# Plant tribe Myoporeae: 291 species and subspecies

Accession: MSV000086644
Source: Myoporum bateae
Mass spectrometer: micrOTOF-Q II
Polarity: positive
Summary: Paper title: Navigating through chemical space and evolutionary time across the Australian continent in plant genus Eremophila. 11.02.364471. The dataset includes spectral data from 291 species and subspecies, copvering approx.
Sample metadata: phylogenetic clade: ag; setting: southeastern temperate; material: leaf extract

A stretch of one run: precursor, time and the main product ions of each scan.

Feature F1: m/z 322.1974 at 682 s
85.065 : 19, 121.099 : 3, 122.060 : 5, 164.140 : 3, 168.063 : 4,
192.139 : 100, 193.142 : 14, 210.145 : 5, 238.144 : 30, 239.149 : 4

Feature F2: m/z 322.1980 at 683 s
85.065 : 13, 121.101 : 3, 122.061 : 3, 164.149 : 3, 168.067 : 5,
192.138 : 100, 193.140 : 12, 210.150 : 4, 238.144 : 29, 239.152 : 3

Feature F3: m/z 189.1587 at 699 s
79.054 : 18, 81.068 : 14, 91.056 : 13, 95.087 : 24, 105.070 : 35,
107.086 : 8, 119.086 : 100, 133.100 : 23, 145.104 : 9, 147.115 : 12

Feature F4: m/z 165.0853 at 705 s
67.055 : 33, 77.037 : 23, 79.054 : 24, 81.070 : 17, 91.055 : 100,
95.048 : 17, 95.085 : 16, 105.071 : 17, 117.071 : 17, 119.086 : 56

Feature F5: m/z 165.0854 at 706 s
67.054 : 36, 77.038 : 28, 79.054 : 21, 81.070 : 18, 91.054 : 100,
93.069 : 17, 95.048 : 27, 95.086 : 15, 117.071 : 13, 119.085 : 45

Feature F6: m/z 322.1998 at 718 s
85.064 : 15, 121.100 : 3, 122.062 : 5, 168.067 : 4, 176.106 : 4,
192.139 : 100, 193.143 : 18, 210.151 : 3, 238.146 : 26, 239.147 : 4

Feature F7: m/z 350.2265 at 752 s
85.063 : 11, 150.087 : 9, 152.117 : 8, 163.074 : 12, 204.137 : 100,
205.137 : 16, 220.170 : 34, 221.173 : 9, 304.232 : 30, 305.221 : 14

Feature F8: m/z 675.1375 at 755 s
153.020 : 100, 154.020 : 11, 196.032 : 5, 273.038 : 13, 287.055 : 18,
288.061 : 6, 301.037 : 19, 315.052 : 19, 563.220 : 6, 587.089 : 20

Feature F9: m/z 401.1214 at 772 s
71.085 : 56, 99.080 : 68, 149.023 : 19, 153.019 : 71, 195.031 : 14,
231.067 : 21, 259.061 : 100, 287.056 : 48, 303.051 : 17, 305.066 : 43

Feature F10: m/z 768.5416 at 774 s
376.264 : 100, 377.262 : 21, 393.283 : 88, 394.290 : 17, 395.345 : 8,
399.268 : 5

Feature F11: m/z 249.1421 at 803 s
57.070 : 11, 83.048 : 5, 85.065 : 62, 95.014 : 100, 147.085 : 9,
165.091 : 8

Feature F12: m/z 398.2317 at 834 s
81.069 : 14, 85.064 : 8, 97.103 : 8, 109.102 : 10, 123.117 : 10,
268.170 : 100, 269.172 : 17, 291.273 : 9, 314.174 : 32, 315.187 : 7

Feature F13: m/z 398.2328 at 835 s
83.086 : 11, 85.065 : 13, 95.083 : 13, 109.100 : 13, 137.131 : 7,
268.170 : 100, 269.177 : 15, 273.259 : 6, 314.174 : 30, 315.176 : 6

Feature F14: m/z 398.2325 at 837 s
81.070 : 5, 85.068 : 8, 86.069 : 4, 109.102 : 5, 151.142 : 4,
198.087 : 4, 268.168 : 100, 269.174 : 14, 314.174 : 19, 315.178 : 10

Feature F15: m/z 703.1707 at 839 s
153.018 : 100, 154.022 : 7, 167.029 : 6, 273.037 : 18, 287.052 : 16,
301.035 : 18, 303.040 : 8, 315.045 : 11, 315.088 : 8, 587.082 : 17

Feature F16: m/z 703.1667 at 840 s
99.077 : 8, 153.018 : 100, 273.039 : 29, 287.050 : 28, 301.036 : 14,
303.049 : 9, 315.046 : 18, 587.079 : 17, 588.079 : 8, 605.082 : 8

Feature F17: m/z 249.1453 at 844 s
57.072 : 9, 85.063 : 70, 91.052 : 6, 95.013 : 100, 96.016 : 6,
121.124 : 6, 123.084 : 10, 147.078 : 12, 151.078 : 7, 165.088 : 8

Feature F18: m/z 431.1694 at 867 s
83.084 : 15, 109.101 : 100, 110.104 : 24, 127.114 : 22, 149.030 : 12,
153.020 : 25, 259.059 : 32, 287.058 : 27, 305.067 : 28, 307.271 : 18

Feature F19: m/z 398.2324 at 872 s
81.068 : 4, 85.067 : 5, 123.127 : 6, 198.090 : 6, 243.069 : 6,
268.169 : 100, 269.178 : 16, 314.174 : 27, 315.183 : 9, 352.226 : 4

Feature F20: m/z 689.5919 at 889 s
213.185 : 6, 273.257 : 9, 291.268 : 19, 292.264 : 7, 309.278 : 100,
310.285 : 21, 327.289 : 16, 328.292 : 6, 345.304 : 54, 346.299 : 9

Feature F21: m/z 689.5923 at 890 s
139.155 : 6, 185.161 : 4, 291.267 : 18, 292.274 : 9, 309.279 : 100,
310.282 : 29, 327.285 : 22, 327.367 : 6, 345.302 : 57, 346.304 : 11

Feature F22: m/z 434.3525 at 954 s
95.085 : 10, 117.055 : 47, 261.279 : 12, 283.264 : 100, 284.267 : 28,
284.305 : 14, 289.255 : 11, 307.265 : 35, 308.261 : 13, 381.310 : 8

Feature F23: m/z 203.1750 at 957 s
67.054 : 18, 81.070 : 23, 91.055 : 36, 93.070 : 18, 95.086 : 28,
105.070 : 100, 109.101 : 17, 119.086 : 48, 133.101 : 40, 147.117 : 58

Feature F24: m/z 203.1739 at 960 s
67.054 : 17, 81.070 : 27, 91.055 : 39, 95.086 : 28, 105.070 : 100,
107.085 : 18, 109.102 : 18, 119.086 : 54, 133.102 : 41, 147.118 : 57

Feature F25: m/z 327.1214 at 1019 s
147.112 : 1, 161.001 : 1, 254.091 : 1, 284.112 : 2, 311.098 : 1,
312.099 : 26, 313.103 : 4, 314.110 : 1, 314.143 : 1, 327.123 : 100

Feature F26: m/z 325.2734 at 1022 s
247.754 : 13, 311.086 : 12, 312.099 : 100, 313.127 : 13

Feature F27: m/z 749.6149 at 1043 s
247.243 : 3, 265.254 : 19, 266.257 : 2, 283.260 : 10, 284.270 : 2,
339.294 : 6, 357.299 : 100, 358.302 : 21, 375.310 : 5

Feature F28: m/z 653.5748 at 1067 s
153.018 : 9, 211.185 : 9, 239.196 : 10, 273.257 : 11, 291.266 : 41,
292.270 : 14, 309.280 : 100, 310.275 : 17, 327.288 : 44, 328.296 : 12

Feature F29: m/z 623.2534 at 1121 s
413.371 : 6, 545.224 : 5, 573.200 : 8, 605.158 : 5, 605.231 : 44,
606.240 : 22, 623.248 : 100

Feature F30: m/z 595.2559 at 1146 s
85.063 : 4, 151.156 : 4, 233.156 : 7, 233.193 : 4, 251.157 : 6,
291.256 : 6, 535.249 : 6, 595.260 : 100

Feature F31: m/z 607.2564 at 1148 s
79.051 : 4, 165.122 : 4, 249.187 : 3, 307.111 : 3, 547.230 : 3,
548.241 : 4, 579.276 : 3, 607.254 : 100

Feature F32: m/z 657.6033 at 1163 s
171.138 : 3, 185.156 : 4, 199.169 : 4, 227.199 : 5, 275.272 : 4,
293.283 : 27, 294.288 : 4, 311.293 : 100, 312.298 : 18, 329.308 : 3

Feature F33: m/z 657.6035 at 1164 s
171.138 : 4, 185.154 : 4, 199.170 : 3, 213.184 : 4, 241.215 : 4,
275.273 : 5, 293.284 : 26, 294.288 : 5, 311.295 : 100, 312.296 : 22

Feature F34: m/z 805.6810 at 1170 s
275.278 : 3, 293.284 : 14, 294.286 : 3, 311.297 : 7, 367.322 : 7,
385.333 : 100, 386.333 : 33, 387.339 : 5, 403.346 : 5, 404.346 : 4

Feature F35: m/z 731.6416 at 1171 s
275.272 : 5, 293.285 : 29, 294.291 : 7, 311.292 : 19, 312.300 : 4,
367.321 : 7, 367.344 : 6, 385.331 : 100, 386.333 : 22, 403.345 : 7

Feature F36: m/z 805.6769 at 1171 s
293.285 : 13, 294.293 : 3, 311.296 : 8, 312.298 : 2, 367.320 : 4,
385.332 : 100, 386.335 : 25, 387.338 : 2, 403.343 : 4

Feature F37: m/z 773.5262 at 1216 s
184.072 : 10, 259.207 : 17, 259.247 : 14, 333.239 : 22, 334.247 : 10,
335.257 : 16, 611.468 : 100, 612.477 : 21, 613.476 : 9, 755.547 : 13

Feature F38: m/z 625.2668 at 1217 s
538.299 : 10, 565.230 : 5, 581.284 : 5, 608.273 : 10, 625.267 : 100

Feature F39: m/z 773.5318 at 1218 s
259.204 : 16, 259.233 : 16, 333.241 : 16, 335.258 : 28, 611.467 : 100,
612.466 : 38, 613.468 : 9, 613.517 : 9, 754.532 : 9, 773.523 : 14

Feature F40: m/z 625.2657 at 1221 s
521.250 : 2, 537.243 : 2, 538.259 : 4, 539.240 : 2, 565.237 : 4,
566.243 : 3, 607.247 : 2, 608.254 : 4, 608.373 : 2, 625.263 : 100

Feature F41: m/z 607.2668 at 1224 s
231.153 : 79, 249.143 : 79, 327.660 : 69, 329.118 : 100, 486.141 : 75,
547.342 : 81, 548.248 : 92

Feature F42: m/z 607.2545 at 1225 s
148.053 : 4, 249.144 : 4, 325.290 : 5, 519.279 : 4, 547.255 : 6,
607.257 : 100

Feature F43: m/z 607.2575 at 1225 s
177.062 : 5, 249.149 : 5, 547.241 : 7, 548.223 : 5, 607.256 : 100

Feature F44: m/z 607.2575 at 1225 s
127.075 : 4, 145.099 : 4, 249.151 : 6, 398.296 : 3, 530.328 : 4,
547.226 : 4, 607.253 : 100

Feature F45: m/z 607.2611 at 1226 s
85.062 : 3, 249.144 : 4, 409.213 : 3, 455.175 : 3, 547.235 : 5,
607.254 : 100

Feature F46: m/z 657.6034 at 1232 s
157.120 : 4, 171.138 : 4, 185.156 : 4, 199.170 : 5, 227.200 : 6,
275.278 : 6, 293.286 : 28, 294.286 : 8, 311.295 : 100, 312.299 : 20

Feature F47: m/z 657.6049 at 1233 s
171.135 : 5, 185.155 : 6, 199.170 : 7, 213.186 : 5, 227.197 : 5,
275.275 : 6, 293.284 : 36, 294.287 : 6, 311.295 : 100, 312.298 : 21

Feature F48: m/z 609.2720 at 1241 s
249.146 : 1, 531.244 : 1, 532.244 : 1, 550.255 : 1, 559.233 : 1,
591.260 : 10, 592.260 : 3, 593.264 : 1, 609.270 : 100

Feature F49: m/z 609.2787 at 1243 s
249.147 : 1, 531.230 : 2, 532.231 : 1, 550.264 : 1, 559.237 : 1,
560.239 : 1, 591.255 : 11, 592.267 : 4, 593.269 : 1, 609.270 : 100

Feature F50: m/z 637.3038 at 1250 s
525.188 : 13, 581.250 : 89, 582.247 : 34, 637.303 : 100

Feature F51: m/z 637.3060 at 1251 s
291.216 : 5, 393.093 : 4, 511.877 : 4, 525.166 : 8, 581.241 : 52,
582.240 : 29, 583.267 : 7, 635.379 : 5, 637.303 : 100

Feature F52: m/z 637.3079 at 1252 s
165.084 : 6, 167.130 : 6, 337.027 : 7, 347.294 : 6, 525.182 : 9,
526.185 : 11, 581.245 : 64, 582.263 : 29, 583.228 : 6, 637.303 : 100

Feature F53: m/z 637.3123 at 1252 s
329.336 : 6, 393.090 : 6, 521.236 : 5, 525.187 : 7, 581.232 : 93,
582.247 : 35, 583.256 : 6, 583.299 : 6, 621.460 : 5, 637.305 : 100

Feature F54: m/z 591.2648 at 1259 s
85.063 : 6, 231.139 : 9, 249.150 : 15, 267.157 : 7, 273.250 : 6,
313.283 : 5, 532.296 : 5, 591.259 : 100

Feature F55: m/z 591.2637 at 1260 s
85.064 : 8, 137.131 : 6, 179.040 : 6, 231.144 : 9, 249.148 : 9,
249.196 : 6, 251.147 : 5, 267.156 : 6, 589.244 : 5, 591.261 : 100

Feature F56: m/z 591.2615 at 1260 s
85.066 : 6, 137.094 : 3, 137.161 : 4, 221.153 : 3, 222.159 : 4,
231.149 : 3, 249.150 : 8, 455.355 : 3, 547.295 : 3, 591.263 : 100

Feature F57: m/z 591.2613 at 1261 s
85.064 : 3, 137.138 : 3, 151.125 : 3, 165.093 : 5, 231.135 : 7,
249.147 : 7, 267.160 : 4, 572.568 : 3, 589.440 : 3, 591.260 : 100

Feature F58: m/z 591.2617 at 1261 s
85.066 : 3, 86.069 : 3, 165.092 : 3, 249.153 : 8, 267.159 : 6,
333.220 : 3, 591.261 : 100

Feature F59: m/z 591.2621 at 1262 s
81.077 : 3, 85.065 : 6, 137.132 : 3, 165.090 : 6, 231.140 : 5,
249.150 : 14, 267.164 : 3, 307.259 : 3, 532.265 : 3, 591.262 : 100

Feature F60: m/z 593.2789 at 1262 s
85.064 : 7, 137.132 : 5, 165.090 : 9, 223.144 : 3, 231.139 : 11,
249.153 : 10, 267.161 : 6, 273.272 : 3, 591.258 : 41, 593.271 : 100

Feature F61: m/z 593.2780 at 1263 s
85.064 : 4, 137.134 : 3, 165.092 : 6, 231.134 : 3, 249.148 : 10,
251.147 : 2, 267.169 : 3, 533.276 : 2, 591.264 : 22, 593.275 : 100

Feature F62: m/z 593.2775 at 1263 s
85.065 : 4, 137.128 : 1, 165.088 : 2, 183.097 : 1, 231.134 : 2,
249.150 : 4, 533.268 : 1, 534.252 : 1, 591.254 : 11, 593.277 : 100

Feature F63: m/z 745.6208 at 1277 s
291.268 : 21, 309.278 : 9, 365.307 : 100, 366.306 : 28, 383.315 : 49,
384.316 : 16, 401.324 : 13, 655.566 : 27, 656.566 : 17, 673.567 : 9

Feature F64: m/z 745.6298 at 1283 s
291.274 : 11, 309.276 : 12, 365.305 : 100, 366.309 : 21, 383.317 : 40,
384.320 : 19, 401.330 : 13, 655.558 : 43, 656.565 : 21, 673.588 : 12

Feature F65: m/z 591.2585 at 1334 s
233.163 : 6, 243.217 : 5, 258.234 : 5, 259.203 : 10, 313.270 : 9,
314.276 : 6, 333.242 : 8, 447.409 : 5, 486.266 : 6, 591.260 : 100

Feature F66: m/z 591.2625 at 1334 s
85.063 : 9, 137.133 : 5, 250.161 : 4, 259.211 : 5, 260.211 : 4,
265.160 : 6, 313.276 : 11, 314.271 : 4, 333.236 : 13, 591.255 : 100

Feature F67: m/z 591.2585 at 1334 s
85.064 : 5, 97.098 : 4, 165.101 : 4, 249.143 : 3, 259.198 : 5,
267.165 : 3, 313.268 : 3, 334.298 : 5, 527.404 : 4, 591.259 : 100

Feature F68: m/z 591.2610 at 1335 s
67.059 : 3, 85.059 : 2, 109.102 : 2, 139.131 : 2, 165.102 : 2,
260.204 : 3, 313.283 : 3, 333.241 : 3, 560.239 : 2, 591.259 : 100

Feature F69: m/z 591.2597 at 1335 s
85.065 : 3, 217.161 : 2, 249.144 : 3, 265.156 : 2, 313.338 : 1,
446.738 : 2, 531.252 : 3, 559.278 : 2, 589.432 : 2, 591.259 : 100

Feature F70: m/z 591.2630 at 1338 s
85.062 : 3, 235.134 : 2, 258.277 : 1, 259.212 : 2, 313.270 : 3,
314.274 : 1, 497.101 : 1, 531.260 : 2, 560.244 : 2, 591.258 : 100

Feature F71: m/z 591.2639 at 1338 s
137.127 : 2, 259.220 : 5, 333.248 : 2, 518.146 : 2, 559.229 : 2,
589.476 : 2, 591.262 : 100

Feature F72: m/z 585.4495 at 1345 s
255.161 : 5, 285.212 : 5, 367.276 : 29, 368.283 : 5, 368.336 : 8,
585.449 : 100

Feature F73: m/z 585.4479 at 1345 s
109.066 : 4, 205.236 : 4, 275.094 : 4, 367.280 : 23, 368.291 : 4,
585.448 : 100

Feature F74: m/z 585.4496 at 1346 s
70.073 : 6, 165.092 : 6, 215.160 : 6, 367.278 : 27, 585.449 : 100

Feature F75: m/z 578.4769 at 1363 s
107.084 : 7, 145.098 : 5, 161.134 : 7, 201.160 : 10, 219.175 : 5,
220.190 : 5, 289.257 : 13, 307.264 : 100, 308.269 : 11, 325.270 : 30

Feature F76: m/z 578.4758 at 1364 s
81.085 : 6, 109.101 : 6, 161.132 : 8, 201.161 : 14, 219.169 : 14,
289.250 : 15, 307.265 : 100, 308.267 : 32, 309.293 : 6, 325.269 : 24

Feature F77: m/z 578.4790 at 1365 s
105.068 : 6, 145.107 : 6, 201.167 : 12, 219.175 : 6, 231.144 : 7,
289.259 : 8, 307.264 : 100, 308.265 : 10, 309.287 : 6, 325.275 : 21

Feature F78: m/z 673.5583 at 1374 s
263.240 : 17, 309.282 : 15, 337.269 : 97, 339.292 : 100, 340.294 : 22,
355.287 : 29, 357.299 : 40, 358.304 : 13, 601.516 : 71, 602.520 : 25

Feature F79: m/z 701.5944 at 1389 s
265.253 : 13, 291.266 : 12, 339.288 : 100, 340.296 : 25, 357.299 : 37,
365.306 : 29, 367.322 : 14, 629.548 : 34, 630.551 : 14, 647.577 : 8

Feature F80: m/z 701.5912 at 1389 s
291.270 : 8, 339.289 : 100, 340.289 : 30, 357.299 : 40, 365.311 : 16,
366.313 : 8, 367.328 : 7, 629.540 : 34, 630.555 : 17, 648.569 : 8

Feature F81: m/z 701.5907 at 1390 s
339.290 : 100, 340.285 : 30, 357.300 : 37, 365.310 : 32, 367.326 : 7,
629.552 : 51, 629.635 : 8, 630.537 : 20, 647.559 : 6, 648.569 : 7

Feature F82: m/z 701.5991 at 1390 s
339.289 : 100, 340.296 : 27, 357.300 : 33, 358.298 : 16, 365.306 : 22,
366.302 : 7, 367.323 : 9, 629.552 : 53, 630.572 : 21, 647.561 : 15

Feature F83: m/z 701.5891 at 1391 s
265.279 : 7, 339.289 : 100, 340.290 : 23, 357.304 : 49, 365.301 : 26,
365.344 : 18, 367.314 : 7, 629.551 : 58, 630.548 : 40, 647.560 : 11

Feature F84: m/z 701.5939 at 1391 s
291.270 : 9, 339.289 : 100, 340.295 : 18, 357.295 : 34, 358.308 : 7,
365.301 : 13, 366.329 : 6, 629.551 : 59, 630.558 : 26, 647.556 : 14

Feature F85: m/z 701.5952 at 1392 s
265.254 : 8, 291.267 : 9, 339.290 : 100, 340.291 : 25, 357.298 : 36,
365.303 : 22, 383.316 : 8, 629.548 : 72, 630.557 : 37, 647.565 : 15

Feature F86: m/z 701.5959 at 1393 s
309.278 : 9, 339.291 : 100, 340.294 : 15, 357.302 : 33, 365.306 : 29,
366.309 : 8, 367.320 : 8, 629.548 : 90, 630.551 : 33, 647.563 : 15

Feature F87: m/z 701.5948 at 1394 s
291.265 : 9, 339.289 : 100, 340.290 : 17, 357.299 : 34, 358.304 : 7,
365.303 : 22, 367.316 : 16, 629.550 : 78, 630.551 : 34, 647.565 : 9

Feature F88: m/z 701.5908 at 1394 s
265.259 : 6, 339.289 : 100, 340.293 : 18, 357.300 : 23, 365.306 : 21,
367.322 : 9, 629.544 : 67, 630.550 : 33, 631.552 : 7, 647.563 : 8

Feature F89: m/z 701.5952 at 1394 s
339.288 : 100, 340.291 : 23, 357.301 : 49, 358.299 : 12, 365.304 : 25,
367.314 : 19, 385.327 : 8, 629.550 : 81, 630.549 : 33, 647.554 : 13

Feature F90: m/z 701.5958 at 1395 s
291.273 : 10, 339.290 : 100, 340.293 : 19, 357.299 : 32, 365.302 : 24,
367.321 : 20, 385.336 : 10, 629.549 : 85, 630.562 : 24, 647.557 : 12

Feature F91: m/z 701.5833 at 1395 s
291.267 : 12, 339.289 : 100, 340.292 : 26, 357.296 : 56, 365.304 : 27,
367.320 : 26, 385.326 : 12, 629.554 : 67, 630.557 : 42, 647.557 : 14

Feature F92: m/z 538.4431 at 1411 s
83.051 : 10, 127.075 : 100, 128.077 : 11, 147.116 : 8, 153.095 : 5,
185.129 : 7, 193.116 : 5, 203.141 : 7, 221.163 : 8, 283.266 : 5

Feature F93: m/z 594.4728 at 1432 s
85.064 : 100, 165.090 : 98, 231.137 : 91, 232.140 : 15, 249.150 : 89,
250.150 : 14, 267.159 : 17, 439.354 : 14, 457.367 : 41, 523.416 : 15

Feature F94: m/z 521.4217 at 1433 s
83.050 : 12, 99.046 : 70, 101.060 : 21, 105.070 : 10, 133.101 : 54,
147.115 : 12, 175.113 : 41, 193.123 : 100, 293.283 : 17, 311.321 : 14

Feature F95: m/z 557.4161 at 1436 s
81.067 : 4, 84.110 : 4, 85.064 : 6, 94.078 : 5, 143.146 : 6,
257.154 : 21, 323.256 : 100, 324.252 : 21, 555.512 : 5, 557.419 : 63

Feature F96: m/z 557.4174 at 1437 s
85.062 : 6, 137.098 : 4, 210.150 : 4, 257.150 : 13, 258.157 : 6,
323.254 : 81, 324.264 : 19, 325.256 : 4, 557.415 : 100

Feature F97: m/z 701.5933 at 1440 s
291.266 : 16, 339.288 : 100, 340.295 : 30, 357.303 : 34, 358.297 : 11,
365.305 : 70, 366.304 : 12, 383.316 : 30, 629.548 : 70, 630.555 : 37

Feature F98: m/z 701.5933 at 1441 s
291.269 : 16, 339.289 : 100, 340.291 : 23, 357.302 : 36, 365.307 : 68,
366.307 : 22, 383.312 : 39, 384.314 : 12, 629.549 : 80, 630.554 : 39

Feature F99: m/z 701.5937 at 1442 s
291.268 : 20, 339.289 : 100, 340.292 : 22, 357.300 : 41, 365.306 : 81,
366.304 : 20, 383.315 : 31, 384.324 : 10, 629.550 : 85, 630.550 : 37

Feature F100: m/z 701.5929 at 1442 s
291.275 : 16, 339.288 : 100, 340.293 : 24, 357.299 : 38, 358.304 : 11,
365.306 : 85, 366.307 : 18, 383.316 : 34, 629.550 : 75, 630.553 : 37
